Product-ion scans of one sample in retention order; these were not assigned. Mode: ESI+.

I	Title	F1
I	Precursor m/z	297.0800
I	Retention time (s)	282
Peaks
167.0608 0.05
195.0555 0.70
196.0590 0.11
224.1074 0.05
236.0943 0.04
251.1181 0.82
252.1212 0.15
269.1290 0.20
270.1323 0.04
279.1134 1.00
280.1164 0.22

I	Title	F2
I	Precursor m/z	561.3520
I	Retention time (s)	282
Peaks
275.1792 0.08
285.0995 0.05
303.1707 0.05
340.1145 0.06
358.1346 0.10
369.1802 0.07
374.1228 0.38
374.2240 0.05
375.1289 0.07
376.1314 0.11
402.2386 0.06
408.3241 0.08
414.3271 0.05
482.2020 0.05
515.1666 0.06
523.1080 0.11
523.3052 0.06
542.3311 0.08
543.3068 0.05
544.2695 0.05
544.3344 0.05
545.3029 0.06
546.1555 0.05
561.3569 1.00

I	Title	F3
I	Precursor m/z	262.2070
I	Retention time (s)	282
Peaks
123.9945 0.36
131.0818 0.29
133.9798 0.29
135.1191 0.26
149.1295 0.27
154.0081 0.39
178.9590 0.31
179.0452 0.42
180.0240 0.32
195.1183 0.46
206.0385 0.30
207.1159 0.26
209.1390 0.35
219.1102 0.33
220.0583 1.00
222.1431 0.76
223.0504 0.45
224.0498 0.34
234.0895 0.27
234.1470 0.34
243.2063 0.38
245.0869 0.28
247.1458 0.52
248.1214 0.40
250.1487 0.46

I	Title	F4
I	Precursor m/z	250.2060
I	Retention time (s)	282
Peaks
105.0671 0.36
121.0945 0.54
157.1011 0.96
167.0694 0.39
169.1001 0.46
177.0920 0.36
182.0822 0.41
182.0992 0.64
183.1176 0.46
185.0723 0.37
192.9799 0.63
195.0577 1.00
195.1165 0.99
197.1326 0.51
209.1322 0.56
212.0892 0.50
233.1087 0.50
234.1037 0.74
235.1105 0.41
235.1305 0.41
235.1474 0.79
236.0832 0.38
236.0984 0.41

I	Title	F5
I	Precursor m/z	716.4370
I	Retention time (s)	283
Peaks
126.0248 0.03
185.0984 0.59
186.1044 0.12
230.0955 0.05
654.4277 0.07
672.4409 1.00
673.4435 0.43
674.4429 0.14
716.4299 0.32

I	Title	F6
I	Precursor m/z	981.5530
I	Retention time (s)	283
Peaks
280.2669 0.96
318.2997 1.00
979.5184 0.34

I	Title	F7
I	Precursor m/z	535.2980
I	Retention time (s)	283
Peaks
180.1028 0.09
192.1001 0.16
248.1614 0.06
260.1625 0.06
300.1533 0.05
330.0695 0.05
344.2221 0.05
356.2209 0.14
370.2376 0.11
396.2212 0.07
407.2857 0.05
421.2476 0.37
422.2447 0.13
423.2452 0.05
436.2128 0.12
437.2154 0.05
439.2591 1.00
440.2602 0.35
449.2373 0.06
450.2071 0.05
460.2308 0.10
479.2528 0.06
497.2918 0.06
507.3125 0.10
517.3067 0.37
518.3096 0.20
518.3591 0.07
520.4821 0.06

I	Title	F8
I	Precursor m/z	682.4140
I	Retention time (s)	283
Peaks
275.1126 0.24
300.2898 0.27
310.1281 0.20
318.2852 0.30
318.2976 0.38
327.1889 0.26
355.2831 0.18
358.2157 0.21
368.1745 0.21
369.1693 0.26
383.1217 0.18
389.1426 0.19
425.2470 0.20
436.1726 0.37
489.1642 0.19
495.2463 0.27
507.2032 0.24
509.1877 0.19
514.1508 0.40
598.2459 0.21
635.2666 0.19
639.2540 0.19
649.2266 0.47
651.2750 0.24
652.3431 0.24
664.2372 0.19
667.3871 0.21
682.4086 1.00

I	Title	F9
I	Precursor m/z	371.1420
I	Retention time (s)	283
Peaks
137.0934 0.24
193.1150 0.18
222.8926 0.18
229.1598 0.50
230.1626 0.18
233.1249 0.40
255.1360 0.26
263.2420 0.21
265.1991 0.30
293.1964 0.20
311.2030 1.00
312.1947 0.21
324.2870 0.25
328.1234 0.24
329.1184 0.17
330.1123 0.19
331.1378 0.27
336.2791 0.17
339.2017 0.18
346.1351 0.28
354.3022 0.29
354.3200 0.16
355.0662 0.27
357.2925 0.28
358.2738 0.26

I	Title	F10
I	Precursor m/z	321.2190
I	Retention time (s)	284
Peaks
247.2442 0.04
254.2801 0.04
276.2744 0.09
278.2843 0.08
279.1064 0.03
280.2573 0.08
280.2681 0.04
281.2665 0.03
282.2791 0.68
283.2681 0.14
283.2876 0.08
284.2850 0.20
288.2688 0.07
302.2974 0.18
306.2784 1.00
307.2827 0.10

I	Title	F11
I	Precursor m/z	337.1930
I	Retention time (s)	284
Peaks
125.1324 0.04
151.0273 0.05
168.0659 0.04
169.0832 0.05
185.0206 0.03
213.0690 0.07
223.0653 0.04
239.0316 0.03
239.0823 0.04
252.1264 0.05
253.2625 0.04
254.2820 0.08
269.1296 0.04
270.2832 0.06
276.9672 0.07
279.1289 0.07
282.2744 0.15
295.1575 0.03
296.1446 0.30
297.1408 0.04
298.1426 0.04
300.2904 1.00

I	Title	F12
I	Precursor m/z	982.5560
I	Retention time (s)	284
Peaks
60.0444 0.05
280.2627 0.06
282.2816 0.09
300.2906 0.12
301.2884 0.03
318.2999 1.00
319.3040 0.21
320.3082 0.03
665.2505 0.05
665.2786 0.05
667.2615 0.03
951.5065 0.04
980.5084 0.06

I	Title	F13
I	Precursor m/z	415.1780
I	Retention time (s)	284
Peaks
157.1024 0.44
182.0679 0.41
233.1295 0.52
239.0785 0.46
248.0928 0.45
271.0837 0.77
271.1994 1.00
311.1702 0.54
314.0558 0.40
317.1660 0.57
331.1567 0.59
333.0998 0.49
334.0106 0.88
339.0910 0.60
352.2740 0.62
354.1485 0.43
354.2140 0.45
357.0977 0.98
373.1621 0.41
373.1917 0.96
375.1692 0.78
385.0919 0.85
386.0974 0.56
398.2604 0.41
400.2434 0.46
413.2759 0.75
415.1836 0.52

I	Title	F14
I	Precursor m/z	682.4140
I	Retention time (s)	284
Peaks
238.0617 0.23
245.0805 0.29
318.2980 0.77
365.2075 0.42
367.2078 0.33
384.0959 0.23
408.2251 0.23
423.2659 0.22
433.1536 0.24
488.1693 0.42
495.1710 0.24
500.2662 0.22
514.1394 0.40
539.1418 0.23
550.3124 0.31
584.3386 0.24
624.4274 0.31
625.3680 0.31
631.4924 0.26
649.2437 0.22
663.4938 0.32
665.2206 0.22
665.2554 0.22
665.2891 0.22
666.2630 0.29
666.3672 0.28
682.4225 1.00

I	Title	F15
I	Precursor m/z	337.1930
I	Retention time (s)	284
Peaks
194.0764 0.04
213.0740 0.07
234.0976 0.03
249.1235 0.03
266.1172 0.03
279.1012 0.03
282.2799 0.10
296.1464 0.10
297.1484 0.04
300.2876 1.00
308.1293 0.04
320.2572 0.03

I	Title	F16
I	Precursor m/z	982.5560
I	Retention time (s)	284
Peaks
282.2766 0.08
300.2889 0.06
301.2876 0.05
318.3000 1.00
319.3007 0.13

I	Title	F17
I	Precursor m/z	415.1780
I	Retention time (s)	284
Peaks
223.1194 0.33
283.0540 0.27
301.0727 0.48
329.1060 0.27
335.1591 0.34
336.1678 0.26
339.0879 0.32
357.0931 0.88
367.0840 0.32
372.2043 0.34
372.2317 0.38
373.1849 1.00
385.0865 0.79
413.2848 0.91

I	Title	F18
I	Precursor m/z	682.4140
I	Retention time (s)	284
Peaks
123.1220 0.15
184.0779 0.28
250.1425 0.16
257.1917 0.16
318.2957 1.00
364.2537 0.24
367.2194 0.46
450.1698 0.17
460.1681 0.18
511.3460 0.15
514.1494 0.24
526.1625 0.18
550.3001 0.31
551.3119 0.18
563.4102 0.17
572.1928 0.15
584.3669 0.42
622.2849 0.17
623.2684 0.16
623.4560 0.27
640.2632 0.15
650.2599 0.26
651.2377 0.15
651.2573 0.28
664.4700 0.18
665.2704 0.38
666.3607 0.15
667.2289 0.27

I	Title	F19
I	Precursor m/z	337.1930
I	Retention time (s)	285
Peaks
83.0835 0.05
187.1121 0.03
225.1259 0.03
238.1261 0.04
254.2826 0.04
270.2798 0.07
276.9686 0.06
281.0584 0.03
282.2852 0.10
296.1445 0.03
300.2891 1.00
304.1144 0.05
319.2005 0.05
322.2830 0.03

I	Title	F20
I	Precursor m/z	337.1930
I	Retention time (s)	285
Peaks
183.1232 0.05
250.0506 0.04
269.1111 0.03
270.2743 0.04
276.9607 0.05
280.1114 0.04
282.2795 0.12
294.0834 0.04
296.1401 0.05
296.1568 0.03
300.2878 1.00
300.3122 0.05
322.0753 0.03

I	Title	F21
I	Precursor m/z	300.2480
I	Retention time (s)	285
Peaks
240.2691 0.05
252.2693 0.04
254.2839 0.10
264.2676 0.13
270.2796 0.54
271.2829 0.10
282.2795 1.00
283.2821 0.21

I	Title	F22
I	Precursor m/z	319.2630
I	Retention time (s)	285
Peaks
60.0445 0.03
252.2681 0.08
254.2825 0.03
264.2683 0.11
265.2501 0.04
265.2700 0.04
270.2793 0.11
282.2790 0.93
283.2821 0.25
300.2898 1.00
301.2933 0.27
302.2950 0.03

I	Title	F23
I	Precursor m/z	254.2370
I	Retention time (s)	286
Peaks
81.0710 0.39
157.0984 1.00
183.1191 0.41
197.1326 0.78
215.0952 0.34
215.1357 0.35
223.1588 0.36
237.1689 0.32
238.2498 0.35
239.0509 0.37
252.2706 0.34
254.2408 0.66

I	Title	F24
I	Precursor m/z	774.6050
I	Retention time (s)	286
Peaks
259.1347 0.03
282.2768 0.06
300.2898 0.19
301.2967 0.05
318.2992 1.00
319.3031 0.14
373.1704 0.03

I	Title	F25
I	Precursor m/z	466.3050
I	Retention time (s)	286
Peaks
147.1160 0.16
197.0953 0.12
204.1107 0.13
243.1342 0.47
286.1464 0.23
313.2130 1.00
314.2234 0.15
328.1918 0.16
345.2408 0.15
350.1509 0.13
377.2122 0.43
378.2191 0.20
402.2489 0.18
405.2765 0.13
406.1786 0.12
408.1777 0.30
410.1498 0.13
410.1750 0.20
426.1736 0.13
436.1764 0.32
437.8885 0.19
448.2512 0.20
448.3403 0.31
449.2603 0.21
450.1904 0.14
450.3293 0.12
451.2578 0.16
451.3112 0.13

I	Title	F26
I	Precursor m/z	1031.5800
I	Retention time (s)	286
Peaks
186.1041 0.07
282.2845 0.05
291.1602 0.05
300.2917 0.10
318.3007 1.00
319.2948 0.12
319.3088 0.22
328.1103 0.05
344.1641 0.07
380.1761 0.04
394.0934 0.04
428.1768 0.05
533.5391 0.08
541.1324 0.05
576.3090 0.06
605.1381 0.08
671.7425 0.05
677.2858 0.06
687.1219 0.05
710.7275 0.05
716.3265 0.06
749.2355 0.05
778.3981 0.06
841.3914 0.04
842.2001 0.05
876.3029 0.07
986.4302 0.05
996.3105 0.05

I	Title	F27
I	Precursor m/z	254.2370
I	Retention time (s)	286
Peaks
95.0866 0.29
141.0652 0.27
147.1181 0.23
157.1022 0.35
159.1160 0.24
176.1267 0.28
197.1325 1.00
199.0275 0.40
206.1249 0.36
213.0357 0.24
213.1052 0.24
214.1058 0.75
215.0812 0.37
215.0949 0.54
215.1339 0.51
216.0967 0.24
237.0230 0.24
239.1036 0.26

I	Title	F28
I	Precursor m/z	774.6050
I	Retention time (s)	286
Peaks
229.0843 0.03
282.2793 0.09
300.2884 0.21
313.1506 0.04
318.2996 1.00
319.2958 0.08
319.3127 0.07
371.1782 0.08
372.1727 0.04
373.1497 0.04
373.1702 0.13
398.2137 0.03
417.0980 0.03
461.1571 0.04
462.1563 0.05
463.1679 0.03
470.1502 0.03
616.1936 0.05
741.4428 0.03
756.3747 0.03
757.3108 0.05
759.3867 0.03

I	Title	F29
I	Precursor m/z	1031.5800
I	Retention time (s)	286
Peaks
190.0598 0.08
300.2926 0.22
309.1138 0.06
318.3011 1.00
319.2992 0.24
355.1832 0.06
409.2772 0.07
420.3095 0.06
509.1642 0.07
526.1399 0.05
533.1490 0.07
536.2749 0.07
559.2584 0.05
569.2402 0.11
574.6689 0.06
583.6829 0.05
584.1346 0.05
592.0393 0.05
603.1975 0.05
641.0908 0.06
643.3466 0.06
671.3193 0.06
683.3117 0.07
687.8117 0.06
718.9585 0.05
720.2206 0.08
870.8715 0.07
1001.3630 0.06

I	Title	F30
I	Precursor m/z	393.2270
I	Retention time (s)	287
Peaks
251.1786 0.16
308.0578 0.68
333.1511 0.41
334.1582 0.18
351.1429 0.19
351.1643 1.00
352.1647 0.46
353.1504 0.17
353.1788 0.43
355.2159 0.25
375.2655 0.18
375.3108 0.15
376.1223 0.83
376.2120 0.33
377.1282 0.18
378.1365 0.69

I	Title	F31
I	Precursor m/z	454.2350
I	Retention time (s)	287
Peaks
175.1170 0.20
191.1046 0.24
205.0873 0.23
219.2109 0.18
261.1485 0.44
279.1107 0.31
315.2296 0.86
316.2441 0.17
319.2099 0.20
365.2141 0.47
371.1725 0.43
372.1785 0.17
373.1626 0.16
373.1852 0.41
383.2311 0.19
393.2668 0.22
409.2098 1.00
413.1885 0.28
415.1725 0.16
418.2390 0.26
419.2576 0.20
436.2509 0.62
437.2608 0.70
438.2621 0.21
438.3193 0.21
439.2697 0.17
439.2905 0.30
439.3191 0.19

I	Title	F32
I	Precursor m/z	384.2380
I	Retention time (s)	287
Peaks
81.0710 0.19
109.1073 0.20
260.1555 0.16
278.2467 0.61
279.2352 0.17
296.2567 0.25
311.0226 0.19
320.2544 0.98
321.2571 0.17
329.1513 0.18
333.1484 0.72
337.1681 0.28
338.2694 0.27
342.2328 0.18
342.2646 0.40
343.1362 0.20
344.1468 0.31
345.1455 0.52
346.1580 1.00
347.1367 0.20
347.1686 0.56
355.2147 0.23
366.2633 0.63
367.2029 0.25

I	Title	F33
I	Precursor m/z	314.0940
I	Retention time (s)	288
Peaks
105.0681 0.39
133.0987 0.26
159.1158 0.37
161.1324 0.40
185.0091 0.26
199.1095 0.26
202.0396 0.28
226.1333 0.26
229.1273 0.30
231.0633 0.84
245.0297 0.28
251.1447 0.26
255.1731 0.29
272.0858 0.29
273.0579 0.26
273.0824 0.45
274.0620 0.41
274.1066 0.44
275.0699 0.38
275.1079 0.64
276.0793 0.84
282.2801 1.00
295.2034 0.27
299.1635 0.37
300.2837 0.55

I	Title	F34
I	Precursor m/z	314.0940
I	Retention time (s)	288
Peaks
105.0672 0.22
119.0896 0.20
172.8593 0.30
175.1113 0.21
215.0126 0.21
226.1359 0.21
239.1489 0.18
253.1460 0.18
257.1488 0.29
269.1949 0.34
270.1875 0.17
272.0511 0.20
272.1697 0.27
273.0652 0.24
273.1137 0.23
274.0966 0.28
275.0685 0.79
275.1094 0.54
276.0664 0.20
276.2693 0.47
280.1434 0.18
282.2750 0.61
295.2094 0.21
297.1406 0.24
300.2942 1.00

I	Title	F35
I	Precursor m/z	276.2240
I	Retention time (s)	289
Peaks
94.0653 0.32
201.0466 1.00
259.2418 0.77

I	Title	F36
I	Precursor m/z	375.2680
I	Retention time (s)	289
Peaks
83.0856 0.01
243.0891 0.01
244.1925 0.08
245.1980 0.01
249.1644 0.02
250.0567 0.01
251.1776 0.01
272.1516 0.02
282.0833 0.01
290.1404 0.01
301.2235 0.01
305.2272 0.01
308.0477 0.01
308.0637 0.01
309.0572 0.01
315.2426 0.04
333.1500 0.02
334.1499 0.01
334.1723 0.01
335.1649 0.01
335.1894 0.01
337.1907 0.01
343.2339 0.02
344.2390 0.01
357.2222 0.01
358.2700 0.01
375.2643 1.00

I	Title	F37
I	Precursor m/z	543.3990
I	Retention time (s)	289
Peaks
136.0574 0.31
251.1127 0.40
274.1431 0.27
279.1274 0.24
280.1107 0.62
337.1461 0.25
340.3513 0.30
349.1745 1.00
360.2001 0.22
375.1965 0.27
377.1666 0.22
381.3159 0.24
382.3175 0.26
413.1155 0.44
423.3300 0.49
501.3103 0.36
512.2838 0.27
513.1617 0.44
513.4246 0.33
525.3393 0.34
525.3737 0.29
525.4250 0.25
526.3390 0.35
526.4820 0.31
528.2651 0.26

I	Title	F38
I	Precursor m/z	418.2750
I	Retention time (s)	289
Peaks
105.0723 0.21
110.0729 1.00
156.0763 0.76
214.0981 0.19
253.1688 0.20
260.1706 0.18
297.1279 0.17
352.1546 0.16
357.0880 0.18
360.2531 0.23
370.2401 0.25
372.2999 0.89
379.0778 0.31
379.2586 0.24
380.2375 0.40
380.2655 0.21
381.2197 0.18
400.2997 0.21
401.2780 0.18
402.2997 0.16
403.2731 0.20
418.2799 0.50

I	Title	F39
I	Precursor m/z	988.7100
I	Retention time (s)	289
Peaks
86.0611 0.10
259.2404 0.04
264.2709 0.03
276.2686 0.05
294.2794 1.00
295.2817 0.19
312.2892 0.06

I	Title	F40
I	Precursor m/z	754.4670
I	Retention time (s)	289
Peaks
81.0725 0.05
86.0595 0.10
133.0958 0.04
134.0611 0.11
178.0479 0.03
191.1775 0.04
248.0939 0.04
260.2418 0.05
276.2647 0.06
276.2763 0.04
277.2479 0.04
277.2751 0.08
278.2538 0.05
294.2786 1.00
295.2818 0.67
296.2866 0.07
312.2909 0.05
361.1113 0.04
435.3252 0.06
524.3514 0.06
724.4075 0.04
736.3897 0.04

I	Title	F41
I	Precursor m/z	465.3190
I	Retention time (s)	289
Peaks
243.1385 0.64
263.0921 0.39
271.1421 0.36
276.0779 0.37
287.0890 0.40
293.2309 0.37
298.0309 0.50
313.2240 0.39
345.2394 0.42
356.3010 0.36
407.2378 0.45
418.2164 0.46
418.3209 0.37
426.3091 0.54
434.2168 0.44
435.2437 0.58
447.3131 0.38
448.2564 0.41
450.3371 1.00

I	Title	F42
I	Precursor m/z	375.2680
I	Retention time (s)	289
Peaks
177.1327 0.01
243.0852 0.01
244.1914 0.06
245.2027 0.01
249.1667 0.01
263.1342 0.01
272.1529 0.02
275.2050 0.01
305.2321 0.01
308.0609 0.01
315.2417 0.07
316.2414 0.01
333.1523 0.05
334.1562 0.02
335.1807 0.01
335.1984 0.01
336.1880 0.01
343.2371 0.01
375.2645 1.00

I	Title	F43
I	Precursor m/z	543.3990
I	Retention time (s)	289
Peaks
195.0560 0.17
275.1140 0.16
279.1132 0.48
280.1136 0.71
282.0887 0.27
326.1424 0.26
349.1722 0.22
399.1528 0.16
469.1715 0.15
482.2698 0.17
482.3729 0.14
485.2478 0.15
497.4927 0.15
500.3438 0.21
505.0995 0.18
507.3240 0.15
513.1628 0.16
513.3358 0.18
526.3143 0.46
527.3336 0.16
528.2985 0.16
543.4014 1.00

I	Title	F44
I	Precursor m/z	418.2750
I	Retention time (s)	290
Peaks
110.0728 0.16
156.0761 0.20
173.1284 0.16
243.0578 0.16
274.1828 0.17
313.2004 0.27
317.2047 0.30
335.0339 0.20
347.1485 0.34
351.1370 0.18
351.1887 0.18
359.2282 0.28
363.0906 0.19
372.3043 0.19
373.2575 0.16
377.1791 0.32
378.0500 0.18
386.2029 0.15
393.2794 0.27
399.2753 0.49
400.2619 0.26
400.3087 0.17
401.1458 0.17
401.2813 0.18
403.2557 0.43
418.2805 1.00

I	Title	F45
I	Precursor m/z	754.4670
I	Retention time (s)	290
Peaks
86.0610 0.09
97.1019 0.03
134.0585 0.11
147.1171 0.04
152.0719 0.05
212.0979 0.03
259.2370 0.05
264.2661 0.04
277.2525 0.05
277.2791 0.03
294.2790 1.00
295.2813 0.50
296.2774 0.06
296.2945 0.05
312.2903 0.08
313.2997 0.04
445.2193 0.05
754.4615 0.08

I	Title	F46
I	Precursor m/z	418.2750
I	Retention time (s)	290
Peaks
110.0705 0.21
202.1010 0.12
212.0867 0.14
248.0822 0.13
251.1749 0.14
278.2611 0.17
301.0704 0.15
301.1613 0.13
314.2411 0.12
321.1828 0.15
335.1877 0.13
337.1860 0.16
347.1444 0.16
364.2416 0.12
373.2579 0.12
381.0189 0.16
386.1960 0.13
389.1133 0.12
399.2734 1.00
400.2719 0.19
402.2428 0.12
403.1945 0.16
403.2557 0.16

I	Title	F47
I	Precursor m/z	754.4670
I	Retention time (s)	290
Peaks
86.0604 0.11
133.1002 0.05
134.0598 0.42
135.0662 0.04
147.1264 0.03
152.0672 0.08
165.0802 0.04
260.2451 0.04
264.2676 0.05
276.2544 0.04
276.2722 0.05
277.2749 0.06
294.2784 1.00
295.2824 0.63
296.2901 0.11
312.2904 0.06
313.2872 0.05
378.1896 0.08
415.0250 0.03
435.3232 0.05
445.2152 0.08
527.2824 0.03
585.3787 0.07
586.3872 0.06
603.3815 0.03
706.3525 0.03
725.4148 0.03
736.4344 0.06

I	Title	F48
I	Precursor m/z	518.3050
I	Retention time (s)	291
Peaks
86.0969 0.07
124.9994 0.06
184.0737 1.00
185.0768 0.05
500.3121 0.04
501.3248 0.03

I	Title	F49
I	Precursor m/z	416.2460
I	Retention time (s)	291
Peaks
107.0865 0.03
140.0343 0.09
147.1165 0.04
166.0486 0.04
235.1877 0.03
244.0970 0.07
259.2413 0.09
277.2504 0.05
333.1537 0.11
370.2738 0.17
371.2747 0.07
372.2271 0.04
372.2644 0.04
380.2547 0.05
386.2729 0.09
388.2751 0.07
389.2847 0.04
398.1887 0.04
398.2690 1.00
399.2721 0.32
400.2710 0.09

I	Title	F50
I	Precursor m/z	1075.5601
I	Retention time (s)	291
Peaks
86.0597 0.17
294.2788 1.00
295.2867 0.17
541.1705 0.10
600.2784 0.11
689.1747 0.10
945.4189 0.14
946.4215 0.12
963.4215 0.19

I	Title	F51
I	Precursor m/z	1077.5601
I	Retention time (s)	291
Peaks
127.0927 0.07
137.1349 0.06
145.0317 0.05
259.2436 0.18
273.1508 0.06
294.2791 0.89
295.2833 0.40
396.0660 0.07
483.1154 0.08
498.2233 0.07
530.1581 0.05
544.1614 0.11
612.6601 0.07
658.2725 0.09
668.1769 0.06
673.1787 0.07
683.2737 0.06
704.3635 0.07
720.2736 0.06
825.3376 0.07
946.4251 0.12
947.4454 0.17
966.4428 0.06
967.3644 0.06
1035.4625 0.10
1046.4618 0.10
1075.4171 0.07
1075.4893 1.00

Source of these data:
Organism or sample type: Lecanicillium psalliotae
Instrument: Xevo TQ MS
Study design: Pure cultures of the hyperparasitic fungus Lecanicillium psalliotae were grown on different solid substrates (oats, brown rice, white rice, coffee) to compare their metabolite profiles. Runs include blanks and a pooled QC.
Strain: H35
Medium: oats
Study: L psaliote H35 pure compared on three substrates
